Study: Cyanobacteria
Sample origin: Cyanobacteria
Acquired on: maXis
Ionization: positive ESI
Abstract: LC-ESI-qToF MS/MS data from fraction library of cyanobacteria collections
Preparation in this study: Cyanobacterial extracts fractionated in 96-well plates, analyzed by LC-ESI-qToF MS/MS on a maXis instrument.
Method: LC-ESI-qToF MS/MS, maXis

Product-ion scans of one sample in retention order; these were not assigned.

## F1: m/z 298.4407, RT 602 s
[280.1860, 75];
[226.9569, 57];
[221.2318, 74];
[184.8861, 59];
[162.9302, 62];
[160.1458, 74];
[158.9610, 79];
[143.1489, 90];
[125.8767, 67];
[109.1006, 100];
[89.1105, 62]

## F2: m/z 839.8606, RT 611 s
[837.6241, 16];
[837.5614, 17];
[837.4448, 17];
[790.5918, 15];
[702.8523, 14];
[634.8738, 20];
[618.5184, 17];
[617.5150, 17];
[585.2460, 21];
[584.2532, 37];
[583.2462, 100];
[555.0977, 14];
[430.9151, 17];
[226.9503, 74]

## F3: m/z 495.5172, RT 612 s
[464.2818, 20];
[462.5222, 18];
[457.1194, 14];
[442.9197, 14];
[395.1798, 16];
[375.9028, 15];
[365.2846, 14];
[363.0328, 17];
[294.9356, 17];
[288.9153, 14];
[270.3145, 23];
[242.2823, 17];
[226.9512, 100];
[184.8796, 15]

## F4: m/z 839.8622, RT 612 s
[837.5541, 20];
[636.8147, 20];
[634.8738, 42];
[584.2557, 74];
[583.2505, 93];
[566.8854, 32];
[430.9038, 30];
[315.3087, 19];
[288.9153, 19];
[253.1234, 20];
[242.9205, 19];
[229.0834, 19];
[226.9507, 100];
[158.9613, 48]

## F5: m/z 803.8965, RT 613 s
[415.2712, 13];
[414.2685, 41];
[413.2653, 100];
[301.1406, 11]

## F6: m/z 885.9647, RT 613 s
[883.5665, 10];
[821.6191, 7];
[497.2993, 6];
[496.5696, 6];
[496.3027, 44];
[495.5699, 19];
[495.2991, 100];
[494.5648, 30];
[430.9183, 6];
[414.2690, 9];
[413.2638, 40];
[410.4647, 6];
[301.1418, 8];
[158.9590, 5]

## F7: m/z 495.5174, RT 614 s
[469.4034, 23];
[457.1205, 21];
[455.1486, 25];
[453.7937, 22];
[358.9468, 22];
[358.1518, 20];
[294.9233, 25];
[288.9294, 22];
[276.7886, 21];
[271.3139, 22];
[253.1240, 26];
[226.9487, 100];
[158.9658, 43];
[135.1107, 27]

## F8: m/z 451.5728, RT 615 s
[449.3179, 17];
[449.2416, 17];
[414.2743, 26];
[413.2643, 100];
[381.2672, 18];
[366.7930, 13];
[325.2159, 14];
[275.0434, 12];
[244.9255, 13];
[225.0421, 13];
[213.0423, 14];
[211.0025, 13];
[197.1161, 13];
[175.1417, 12]

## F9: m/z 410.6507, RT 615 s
[394.3813, 45];
[373.1656, 48];
[371.1504, 53];
[365.0459, 40];
[341.2734, 53];
[301.1505, 50];
[226.9506, 45];
[196.8396, 57];
[109.0997, 100]

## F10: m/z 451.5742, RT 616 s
[449.8868, 41];
[448.3077, 42];
[432.2688, 41];
[431.9255, 44];
[419.2618, 42];
[414.2634, 56];
[413.2667, 100];
[409.9591, 46];
[386.1731, 52];
[385.8877, 41];
[384.6964, 47];
[329.2363, 44];
[263.1202, 46];
[211.1528, 40]

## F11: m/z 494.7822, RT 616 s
[492.4111, 36];
[455.3224, 34];
[429.2288, 31];
[362.9280, 54];
[355.2578, 29];
[354.2496, 33];
[288.9225, 39];
[283.1711, 29];
[270.3158, 31];
[251.1586, 30];
[243.1535, 36];
[242.2843, 36];
[226.9498, 100];
[190.9050, 28]

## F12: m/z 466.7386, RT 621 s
[465.2366, 68];
[463.3611, 81];
[451.3159, 80];
[427.2962, 85];
[333.8278, 66];
[329.0965, 86];
[284.8520, 76];
[272.8145, 100];
[270.2765, 63];
[263.1953, 64];
[226.9529, 90];
[226.9092, 61];
[221.0930, 88];
[158.9649, 71]

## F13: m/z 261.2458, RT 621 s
[259.2748, 81];
[221.0752, 77];
[219.1357, 100];
[219.0974, 79];
[201.8719, 79];
[190.9771, 73];
[180.9504, 96];
[178.9880, 83];
[172.0485, 90]

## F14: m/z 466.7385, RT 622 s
[465.1675, 59];
[464.4971, 35];
[463.7683, 47];
[427.2816, 100];
[400.8167, 36];
[398.3943, 35];
[284.1262, 41];
[271.9467, 34];
[263.9407, 32];
[262.9169, 34];
[236.1427, 38];
[226.9527, 40];
[221.1042, 35];
[200.9507, 34]

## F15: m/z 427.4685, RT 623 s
[425.4951, 13];
[425.2920, 20];
[425.2038, 11];
[424.4876, 15];
[388.0964, 9];
[386.1779, 14];
[377.3718, 8];
[357.1326, 8];
[309.1394, 9];
[226.9495, 100];
[226.8611, 8];
[218.1058, 8];
[158.9649, 15];
[125.0565, 8]

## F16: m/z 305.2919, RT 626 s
[303.2284, 62];
[303.1555, 82];
[303.1115, 66];
[298.7117, 57];
[266.9204, 78];
[261.1458, 55];
[260.8853, 62];
[257.1130, 57];
[232.8856, 68];
[195.9725, 58];
[166.1616, 71];
[158.9593, 57];
[89.9615, 100];
[63.0207, 60]

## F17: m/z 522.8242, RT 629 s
[521.3127, 63];
[520.5777, 68];
[491.2784, 43];
[486.1624, 44];
[427.2758, 45];
[413.2747, 45];
[388.8506, 100];
[320.8696, 73];
[270.3116, 66];
[252.8818, 42];
[226.9571, 48];
[214.1508, 42];
[147.1164, 50];
[103.9562, 43]

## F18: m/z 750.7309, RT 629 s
[748.5376, 9];
[746.8456, 11];
[713.4042, 11];
[712.3868, 27];
[711.3757, 34];
[710.3806, 45];
[709.3777, 100];
[694.3435, 8];
[664.9454, 8];
[320.8641, 9];
[226.9489, 11];
[193.1279, 8];
[158.9721, 9];
[142.9349, 8]

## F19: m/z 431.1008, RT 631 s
[429.3151, 16];
[429.2368, 7];
[428.7235, 9];
[428.2406, 8];
[411.3151, 8];
[409.7307, 8];
[388.8378, 7];
[320.8676, 15];
[295.9397, 7];
[293.2109, 10];
[226.9501, 100];
[226.8822, 7];
[158.9629, 25];
[134.0998, 7]

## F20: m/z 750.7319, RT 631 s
[747.5128, 11];
[747.3593, 16];
[712.3795, 16];
[711.3769, 52];
[710.3826, 39];
[709.3790, 100];
[693.3530, 19];
[535.1846, 12];
[477.1532, 11];
[238.9034, 11];
[237.1566, 10];
[226.9508, 24];
[191.1888, 10];
[158.9545, 10]

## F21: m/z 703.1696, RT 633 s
[701.4656, 22];
[701.3967, 13];
[635.4997, 13];
[584.3628, 11];
[566.8929, 22];
[552.3215, 11];
[499.9122, 13];
[498.9020, 30];
[431.9173, 18];
[430.9139, 100];
[379.9171, 12];
[362.9251, 43];
[226.9521, 70];
[158.9616, 23]

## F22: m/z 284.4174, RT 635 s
[262.9022, 100];
[245.8743, 71];
[243.8877, 64];
[230.1495, 66];
[220.1713, 66];
[217.8920, 93];
[216.9237, 64];
[214.0058, 66];
[166.9763, 75];
[147.9917, 71]

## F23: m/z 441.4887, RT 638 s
[406.2062, 95];
[393.3280, 89];
[374.1591, 82];
[372.1597, 84];
[360.3177, 84];
[356.1560, 100];
[352.8029, 93];
[320.3477, 82];
[306.9117, 98];
[302.2167, 95];
[275.1201, 82];
[239.9289, 80];
[158.9973, 87];
[158.9640, 80]

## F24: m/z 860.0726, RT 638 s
[745.5577, 10];
[442.2975, 61];
[442.2481, 10];
[441.3823, 11];
[441.2956, 100];
[430.9276, 10];
[377.2640, 11];
[365.2295, 9];
[315.1551, 12];
[288.9168, 10];
[226.9483, 28];
[180.0387, 9];
[158.9581, 9];
[137.0610, 9]

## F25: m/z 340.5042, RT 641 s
[338.3411, 100];
[337.0927, 23];
[310.2071, 24];
[303.2928, 21];
[301.1411, 43];
[278.2905, 27];
[272.9685, 21];
[268.3005, 21];
[252.8805, 24];
[242.3075, 23];
[216.9199, 27];
[198.1765, 23];
[190.0210, 26];
[153.1232, 29]

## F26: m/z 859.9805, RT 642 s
[443.3021, 11];
[442.3002, 22];
[441.2958, 100];
[226.9498, 7]

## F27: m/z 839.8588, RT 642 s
[770.8453, 17];
[702.8690, 13];
[585.2540, 18];
[584.2487, 23];
[583.2521, 74];
[566.8855, 58];
[472.9153, 11];
[430.9133, 17];
[362.9279, 24];
[335.2539, 12];
[307.8983, 12];
[301.2074, 15];
[255.0018, 13];
[226.9500, 100]

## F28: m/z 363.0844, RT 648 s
[361.1474, 5];
[360.2252, 5];
[360.1709, 6];
[357.9200, 5];
[345.2053, 6];
[323.0106, 5];
[296.9408, 6];
[295.2185, 6];
[239.2332, 6];
[228.9530, 5];
[226.9504, 100];
[159.9675, 5];
[158.9624, 56];
[90.9734, 5]

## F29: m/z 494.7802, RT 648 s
[493.2243, 16];
[492.5573, 29];
[456.2210, 18];
[455.3145, 15];
[454.7877, 16];
[453.7805, 15];
[428.2879, 17];
[404.3321, 15];
[362.9415, 22];
[329.0719, 15];
[270.3212, 16];
[226.9478, 100];
[219.1273, 18];
[158.9599, 15]

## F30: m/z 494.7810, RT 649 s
[463.2900, 9];
[459.7804, 9];
[455.3112, 8];
[452.9620, 9];
[451.3161, 8];
[426.7936, 9];
[362.9298, 11];
[288.9167, 10];
[242.2808, 20];
[226.9496, 100];
[226.7384, 11];
[158.9611, 23];
[128.9834, 10];
[90.9705, 9]

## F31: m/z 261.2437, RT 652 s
[259.2817, 43];
[259.1112, 67];
[259.0753, 62];
[259.0264, 100];
[258.2758, 78];
[247.1200, 51];
[237.2453, 52];
[233.1500, 46];
[219.9463, 47];
[204.1086, 56];
[191.1034, 54];
[191.0759, 84];
[175.8695, 56];
[105.8761, 75]

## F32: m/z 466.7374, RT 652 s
[465.2059, 40];
[463.2709, 39];
[430.0840, 45];
[401.9337, 37];
[322.3198, 40];
[292.1690, 38];
[270.9735, 40];
[265.9624, 37];
[261.8757, 45];
[242.2847, 100];
[239.2509, 42];
[203.0411, 43];
[158.9594, 39];
[127.1458, 48]

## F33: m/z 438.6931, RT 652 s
[410.6694, 75];
[397.2005, 75];
[394.8681, 69];
[381.2083, 80];
[371.1645, 55];
[369.1487, 65];
[315.1580, 71];
[315.1191, 65];
[279.2409, 100];
[229.0813, 78];
[149.0267, 67]

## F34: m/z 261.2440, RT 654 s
[259.1527, 79];
[259.1094, 52];
[188.9741, 81];
[178.9838, 83];
[151.9485, 100];
[134.0559, 90];
[130.1179, 96];
[107.0073, 94]

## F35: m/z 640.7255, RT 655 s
[638.5853, 52];
[638.4794, 70];
[637.9684, 100];
[637.4139, 63];
[606.8776, 42];
[605.8780, 42];
[573.3918, 46];
[465.1325, 53];
[441.2935, 42];
[362.9294, 42];
[330.7368, 40];
[226.9487, 54];
[214.1563, 45];
[173.1555, 64]

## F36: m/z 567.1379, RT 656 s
[565.4761, 11];
[564.6133, 11];
[564.4658, 12];
[532.3637, 11];
[524.5713, 11];
[430.9153, 38];
[363.9264, 12];
[362.9265, 78];
[296.9419, 11];
[294.9414, 37];
[227.9532, 17];
[226.9503, 100];
[161.1773, 12];
[158.9631, 42]

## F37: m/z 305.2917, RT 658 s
[303.1885, 61];
[303.1472, 98];
[303.1000, 91];
[238.9058, 74];
[221.9808, 93];
[167.0037, 87];
[158.9606, 100];
[146.1184, 93];
[102.8915, 70];
[45.9337, 74]

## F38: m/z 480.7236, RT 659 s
[478.2822, 16];
[477.3330, 17];
[470.4552, 15];
[442.2975, 26];
[441.2966, 100];
[347.1840, 14];
[312.2037, 18];
[256.2962, 18];
[256.2664, 41];
[228.2294, 34];
[226.9503, 16];
[174.9413, 15];
[172.1209, 14];
[101.0268, 14]

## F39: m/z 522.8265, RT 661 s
[520.5511, 33];
[503.2925, 27];
[483.3040, 26];
[482.3465, 28];
[480.5070, 78];
[456.8336, 31];
[455.3159, 43];
[442.2962, 27];
[386.8612, 27];
[321.8562, 58];
[271.3174, 65];
[270.3147, 100];
[216.9340, 27];
[184.8825, 49]

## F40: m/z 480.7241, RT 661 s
[464.5041, 14];
[442.3033, 20];
[441.2953, 100];
[412.1695, 14];
[312.0279, 16];
[307.1996, 14];
[270.3146, 13];
[256.2596, 22];
[229.2341, 14];
[228.2681, 15];
[228.2290, 16];
[215.2637, 16];
[158.1521, 13];
[115.8419, 13]

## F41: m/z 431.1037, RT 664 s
[429.3174, 12];
[429.2747, 5];
[429.1668, 6];
[413.4053, 5];
[387.1379, 4];
[320.8618, 9];
[311.2963, 5];
[294.9370, 5];
[227.9545, 10];
[226.9509, 100];
[159.9685, 4];
[158.9622, 16];
[149.0207, 11];
[110.1082, 5]

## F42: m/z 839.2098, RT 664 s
[837.5908, 25];
[769.5118, 19];
[702.8645, 78];
[583.2476, 39];
[566.8814, 45];
[547.3328, 18];
[460.8313, 19];
[430.9139, 62];
[362.9263, 71];
[329.2494, 36];
[294.9295, 33];
[227.9578, 19];
[226.9891, 19];
[226.9506, 100]

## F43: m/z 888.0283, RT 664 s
[757.4052, 7];
[621.4237, 7];
[592.8436, 7];
[457.3201, 8];
[456.3149, 27];
[455.3107, 100];
[441.3014, 9];
[430.9137, 10];
[413.3446, 8];
[399.2389, 7];
[307.9664, 7];
[226.9885, 11];
[226.9479, 28];
[200.9555, 7]

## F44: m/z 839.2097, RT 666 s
[837.5428, 31];
[836.8643, 25];
[835.6351, 26];
[771.8608, 43];
[770.8362, 37];
[752.5333, 25];
[702.8682, 99];
[498.9136, 45];
[430.9170, 75];
[363.9404, 24];
[362.9259, 79];
[294.9354, 64];
[226.9515, 100];
[150.1330, 27]

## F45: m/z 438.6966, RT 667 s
[436.2531, 65];
[413.8395, 60];
[372.1657, 77];
[371.1615, 100];
[349.1852, 73];
[342.8078, 60];
[340.6780, 60];
[326.9220, 54];
[305.1766, 63];
[304.8986, 63];
[270.3146, 55];
[254.8741, 59];
[162.9144, 60];
[131.9580, 66]

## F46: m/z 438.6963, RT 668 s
[436.4934, 41];
[435.3343, 40];
[420.3082, 41];
[397.2261, 44];
[371.1634, 100];
[362.3393, 43];
[342.7225, 41];
[301.1699, 52];
[242.2754, 43];
[222.0928, 43];
[214.2748, 47];
[214.2513, 42];
[167.0315, 43];
[163.1098, 39]

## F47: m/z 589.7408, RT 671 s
[589.7408, 100];
[587.5790, 68];
[587.5375, 87];
[587.4101, 60];
[553.3659, 60];
[552.8261, 76];
[524.8182, 77];
[455.3153, 61];
[388.8489, 66];
[297.3498, 67];
[291.2396, 66];
[289.9167, 59];
[226.9467, 80];
[77.9884, 73]

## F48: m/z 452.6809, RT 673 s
[451.1584, 73];
[450.5019, 68];
[413.2642, 61];
[387.1345, 61];
[371.1553, 62];
[353.7393, 58];
[329.1848, 66];
[320.8622, 100];
[256.3052, 59];
[254.7593, 58];
[188.9792, 58];
[184.8909, 57];
[136.1020, 68];
[130.1150, 61]

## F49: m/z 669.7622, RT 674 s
[669.7676, 37];
[667.4133, 63];
[666.4528, 48];
[637.4561, 35];
[613.5643, 44];
[548.4227, 37];
[498.9052, 100];
[469.9360, 37];
[430.9136, 78];
[362.9258, 64];
[311.2963, 37];
[226.9482, 79];
[214.1523, 38];
[158.9620, 82]

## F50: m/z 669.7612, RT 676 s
[667.4770, 35];
[667.4061, 48];
[498.9133, 39];
[470.0129, 27];
[430.9299, 30];
[362.9239, 100];
[311.2913, 36];
[283.2611, 41];
[253.0939, 31];
[226.9501, 66];
[191.1129, 35];
[185.1333, 37];
[158.9609, 83];
[129.9853, 27]

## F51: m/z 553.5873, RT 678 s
[551.6357, 9];
[551.3472, 4];
[550.6317, 14];
[499.2845, 5];
[498.2837, 45];
[497.2810, 100];
[441.2167, 6]

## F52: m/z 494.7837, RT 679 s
[492.5561, 17];
[492.3001, 13];
[456.3194, 21];
[455.3123, 17];
[453.4873, 13];
[452.4808, 24];
[362.9299, 26];
[294.9330, 16];
[270.3146, 19];
[226.9520, 100];
[158.9643, 17];
[158.1070, 12];
[149.0262, 12];
[107.0831, 12]

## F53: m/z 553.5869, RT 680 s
[551.6317, 13];
[551.3535, 9];
[550.6271, 14];
[499.2824, 8];
[498.2809, 38];
[497.2792, 100];
[441.2109, 7]

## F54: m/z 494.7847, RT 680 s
[492.5571, 21];
[492.4882, 11];
[456.3345, 18];
[455.3161, 26];
[452.4803, 17];
[362.9277, 22];
[295.0071, 11];
[289.7944, 13];
[243.9411, 11];
[242.2820, 14];
[226.9504, 100];
[171.1244, 12];
[158.9647, 17];
[90.9792, 12]

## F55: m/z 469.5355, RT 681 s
[467.8043, 34];
[467.5387, 100];
[467.2950, 18];
[466.8134, 13];
[466.5336, 85];
[466.3106, 18];
[465.4344, 14];
[415.6860, 16];
[336.8021, 12];
[283.3271, 13];
[265.9590, 14];
[226.9530, 20];
[214.2511, 13];
[122.0279, 12]

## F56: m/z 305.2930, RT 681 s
[305.2972, 59];
[303.1938, 100];
[303.1523, 32];
[270.1370, 52];
[261.1794, 51]

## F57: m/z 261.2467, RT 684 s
[259.2849, 64];
[259.1538, 61];
[259.0220, 100];
[243.8937, 56];
[241.7294, 67];
[219.0979, 62];
[218.1446, 64];
[190.9859, 56];
[188.9810, 71];
[162.9438, 61];
[158.0984, 65];
[156.9895, 86];
[139.9233, 71];
[105.0699, 55]

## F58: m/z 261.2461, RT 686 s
[259.2823, 36];
[259.1716, 53];
[259.0723, 100];
[259.0160, 55];
[219.1294, 45];
[203.0921, 56];
[190.9907, 54];
[189.9828, 47];
[147.9625, 63];
[136.0729, 73]

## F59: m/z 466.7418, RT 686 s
[464.3070, 100];
[464.2256, 62];
[423.3410, 66];
[407.6690, 77];
[397.0957, 55];
[397.0164, 59];
[388.1574, 58];
[362.9305, 56];
[265.9683, 59];
[254.1508, 66];
[248.9655, 62];
[242.2845, 66];
[234.1474, 54];
[151.1185, 68]

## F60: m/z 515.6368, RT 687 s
[490.3839, 13];
[483.7965, 15];
[453.7876, 16];
[447.9049, 15];
[427.7856, 18];
[362.9184, 23];
[320.8708, 12];
[259.1101, 13];
[242.9183, 20];
[239.1147, 13];
[238.1102, 41];
[237.1082, 85];
[194.1205, 21];
[193.1163, 100]

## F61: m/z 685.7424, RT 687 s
[683.5146, 34];
[683.4317, 100];
[620.9786, 22];
[619.3879, 20];
[619.2641, 28];
[557.2972, 23];
[313.1672, 20];
[304.3042, 31];
[227.9586, 23];
[214.1472, 25];
[208.9407, 26];
[146.1105, 23];
[136.1121, 20];
[107.0879, 22]

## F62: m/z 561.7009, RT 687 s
[559.5627, 76];
[559.5173, 100];
[559.3765, 49];
[558.5561, 87];
[527.3237, 29];
[430.9109, 24];
[362.9286, 40];
[294.2083, 23];
[293.2150, 23];
[226.9483, 37];
[158.9593, 24];
[149.0899, 29];
[121.1009, 36];
[90.9783, 32]

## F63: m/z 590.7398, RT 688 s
[588.4299, 70];
[555.8795, 85];
[548.9858, 89];
[525.2761, 72];
[425.3444, 76];
[325.3295, 76];
[322.8578, 82];
[320.8693, 98];
[284.2899, 70];
[283.2072, 74];
[282.3105, 100];
[269.1869, 80];
[190.8940, 82];
[161.0560, 78]

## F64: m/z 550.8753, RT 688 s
[548.3286, 100];
[547.4623, 57];
[547.3320, 61];
[525.6436, 70];
[506.5465, 80];
[481.2509, 62];
[465.2541, 64];
[420.7810, 67];
[385.1048, 61];
[310.3495, 66];
[282.3185, 95];
[271.2803, 57];
[254.2823, 63];
[160.9702, 55]

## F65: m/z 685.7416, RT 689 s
[683.5303, 28];
[683.4311, 100];
[682.9386, 20];
[666.7902, 19];
[478.5214, 18];
[460.2819, 21];
[446.4112, 21];
[311.2908, 34];
[301.2205, 19];
[297.2758, 20];
[249.1198, 19];
[237.0707, 20];
[226.9465, 19];
[142.9377, 18]

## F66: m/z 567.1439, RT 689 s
[539.3886, 9];
[533.3378, 10];
[502.9130, 9];
[470.3429, 8];
[469.3304, 13];
[464.5159, 8];
[431.9140, 11];
[430.9130, 28];
[363.9308, 12];
[362.9279, 44];
[295.9837, 8];
[294.9376, 24];
[226.9492, 100];
[158.9633, 34]

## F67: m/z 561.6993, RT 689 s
[559.5645, 63];
[559.5123, 53];
[559.4685, 35];
[559.3804, 46];
[558.5609, 47];
[548.5264, 36];
[362.9295, 47];
[358.1591, 34];
[351.0734, 38];
[294.9393, 35];
[293.2056, 100];
[226.9511, 72];
[217.1167, 39];
[158.9599, 52]

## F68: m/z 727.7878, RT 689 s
[725.6336, 9];
[725.5103, 12];
[724.5988, 9];
[687.4497, 15];
[686.4355, 32];
[685.4294, 100];
[660.4637, 10];
[592.8061, 10];
[420.8784, 11];
[414.8849, 10];
[319.2615, 9];
[226.9498, 13];
[143.8885, 10];
[140.0878, 9]

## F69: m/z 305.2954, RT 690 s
[303.2203, 71];
[303.1191, 88];
[276.0085, 73];
[235.0899, 86];
[230.1159, 100];
[182.0805, 98];
[158.9928, 92];
[129.9804, 78];
[61.9786, 92]

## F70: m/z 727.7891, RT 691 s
[725.6011, 12];
[698.5026, 13];
[687.4383, 11];
[686.4390, 54];
[685.4362, 100];
[660.4637, 13];
[643.0063, 10];
[639.8918, 12];
[590.8221, 10];
[453.2740, 10];
[358.2274, 10];
[355.2587, 14];
[339.2372, 10];
[270.9771, 11]

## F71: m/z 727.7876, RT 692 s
[725.5519, 12];
[724.6245, 11];
[698.4786, 19];
[687.4401, 13];
[686.4362, 42];
[685.4310, 100];
[474.3264, 10];
[420.8746, 16];
[355.2667, 20];
[287.2008, 10];
[253.8821, 10];
[251.1594, 11];
[158.9585, 15];
[127.0703, 11]

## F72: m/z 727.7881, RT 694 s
[687.4382, 11];
[686.4362, 26];
[685.4335, 100];
[583.3825, 9];
[551.5043, 9];
[480.8796, 11];
[453.3416, 9];
[272.1870, 9];
[239.1774, 9];
[236.1527, 8];
[226.9502, 21];
[158.9638, 13];
[157.1015, 9];
[137.1315, 9]

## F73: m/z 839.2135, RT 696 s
[702.8633, 27];
[634.8716, 20];
[585.4393, 10];
[583.2689, 20];
[567.8826, 14];
[566.8887, 26];
[474.3238, 11];
[430.9132, 17];
[362.9235, 28];
[294.9400, 19];
[229.1540, 11];
[226.9509, 100];
[224.9772, 11];
[158.9618, 13]

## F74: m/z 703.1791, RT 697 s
[701.5215, 18];
[701.3881, 14];
[700.5231, 16];
[699.9879, 21];
[699.4858, 54];
[698.9774, 33];
[634.8748, 17];
[566.8937, 36];
[498.8963, 28];
[431.9099, 14];
[430.9139, 100];
[362.9275, 35];
[226.9501, 96];
[158.9619, 47]

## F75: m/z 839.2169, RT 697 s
[837.5543, 29];
[836.5704, 18];
[770.3805, 12];
[703.8698, 11];
[703.0042, 12];
[702.8585, 33];
[634.8708, 27];
[566.8912, 45];
[498.8945, 14];
[430.9076, 17];
[420.2229, 11];
[362.9221, 32];
[226.9500, 100];
[158.9627, 16]

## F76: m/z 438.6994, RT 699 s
[436.3765, 45];
[436.2438, 45];
[419.1503, 42];
[406.7209, 54];
[400.1543, 53];
[371.1631, 100];
[369.1392, 45];
[363.0211, 47];
[352.3898, 52];
[242.9301, 54];
[232.8973, 43];
[226.9535, 49];
[218.9230, 53];
[214.2531, 66]

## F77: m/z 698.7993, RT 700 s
[697.0143, 18];
[696.6446, 21];
[696.5869, 19];
[696.4714, 22];
[695.4357, 19];
[634.8781, 44];
[566.8883, 57];
[563.4688, 30];
[498.8963, 22];
[431.9106, 28];
[430.9146, 74];
[362.9225, 65];
[226.9514, 100];
[158.9626, 30]

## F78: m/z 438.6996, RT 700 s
[399.2477, 53];
[399.2079, 62];
[373.1186, 51];
[372.1606, 51];
[370.1573, 56];
[369.1396, 49];
[356.9094, 56];
[304.8918, 54];
[293.2781, 75];
[244.0730, 68];
[232.8976, 81];
[226.9537, 100];
[214.2528, 52];
[107.9651, 51]

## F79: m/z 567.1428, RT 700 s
[563.5919, 14];
[563.4661, 13];
[534.3622, 14];
[430.9112, 69];
[411.4462, 11];
[363.9358, 13];
[362.9278, 66];
[294.9365, 49];
[289.1389, 10];
[227.9513, 15];
[226.9500, 100];
[159.9648, 9];
[158.9629, 38];
[139.8662, 9]

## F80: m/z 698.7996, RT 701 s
[696.9942, 16];
[696.7452, 18];
[696.6298, 16];
[696.5146, 25];
[696.4203, 20];
[696.0009, 24];
[634.8818, 27];
[566.8870, 100];
[563.4604, 32];
[498.8983, 53];
[430.9127, 87];
[362.9204, 23];
[226.9511, 77];
[158.9600, 25]

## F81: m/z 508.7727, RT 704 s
[507.1441, 48];
[442.1990, 31];
[441.2706, 33];
[441.1411, 37];
[439.1478, 100];
[437.2212, 37];
[298.3004, 31];
[284.2888, 52];
[270.0204, 31];
[257.2784, 34];
[256.2633, 42];
[254.2807, 39];
[206.9869, 33];
[174.0351, 36]

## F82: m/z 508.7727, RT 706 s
[506.4452, 20];
[506.3118, 18];
[505.5286, 24];
[471.7135, 16];
[471.3851, 21];
[468.0300, 17];
[374.9293, 19];
[284.2991, 70];
[257.2606, 30];
[256.2640, 100];
[240.2748, 19];
[226.9482, 19];
[144.1398, 17];
[109.0663, 16]

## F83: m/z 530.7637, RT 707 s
[529.2312, 24];
[528.5544, 23];
[527.3058, 24];
[496.8030, 25];
[473.3538, 31];
[362.2473, 29];
[301.1427, 24];
[300.1904, 22];
[226.9526, 100];
[219.1044, 25];
[209.1181, 28];
[191.1240, 24];
[191.1028, 56];
[158.9649, 47]

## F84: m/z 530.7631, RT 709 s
[527.3648, 11];
[496.8293, 13];
[463.7870, 12];
[399.3692, 11];
[398.3552, 17];
[394.2365, 11];
[380.9334, 14];
[340.9741, 12];
[248.9953, 10];
[226.9971, 13];
[226.9510, 100];
[207.9600, 12];
[158.9617, 11];
[122.0343, 11]

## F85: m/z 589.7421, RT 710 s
[587.8383, 62];
[587.5397, 100];
[587.4168, 77];
[556.3530, 64];
[545.7405, 56];
[521.1453, 53];
[456.8364, 53];
[430.9183, 60];
[356.2125, 61];
[311.2810, 77];
[284.3088, 57];
[240.0127, 62];
[182.8928, 56];
[143.0287, 64]

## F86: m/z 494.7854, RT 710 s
[460.3007, 21];
[453.7963, 12];
[430.9121, 17];
[384.9359, 13];
[362.9231, 21];
[312.3215, 13];
[305.8950, 12];
[294.9381, 27];
[254.2854, 21];
[243.1830, 14];
[242.2823, 13];
[226.9514, 100];
[179.8512, 12];
[158.9614, 41]

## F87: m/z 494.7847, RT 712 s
[492.2919, 18];
[455.3287, 16];
[455.2971, 14];
[408.8443, 16];
[408.7799, 17];
[379.7873, 14];
[362.9272, 31];
[318.7892, 17];
[254.2785, 14];
[242.2873, 15];
[226.9503, 100];
[209.1634, 18];
[158.1559, 20];
[135.8761, 14]

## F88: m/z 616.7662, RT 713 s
[614.5452, 40];
[614.4821, 37];
[613.3345, 42];
[584.3879, 34];
[382.2072, 33];
[377.1706, 33];
[363.2693, 29];
[362.2609, 100];
[335.2215, 29];
[317.2387, 33];
[242.9312, 34];
[226.9562, 32];
[158.9642, 29];
[122.0934, 34]

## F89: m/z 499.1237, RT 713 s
[497.2421, 6];
[496.5656, 8];
[496.5369, 18];
[496.3224, 6];
[464.5274, 6];
[430.9092, 6];
[388.8452, 8];
[362.9215, 23];
[294.9377, 7];
[257.0945, 7];
[228.9537, 9];
[226.9513, 100];
[158.9631, 21];
[155.1053, 6]

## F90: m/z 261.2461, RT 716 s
[259.1797, 77];
[259.1092, 74];
[259.0772, 92];
[259.0305, 92];
[241.9962, 92];
[196.1189, 89];
[190.9784, 81];
[188.9870, 100];
[132.9307, 79];
[112.0858, 100]

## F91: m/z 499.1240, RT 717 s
[497.3988, 7];
[496.5694, 10];
[496.3210, 8];
[495.5657, 9];
[460.4478, 7];
[430.9219, 14];
[364.9269, 8];
[362.9301, 16];
[326.7669, 7];
[294.9415, 13];
[226.9519, 100];
[189.0176, 7];
[158.9612, 17];
[129.9903, 7]
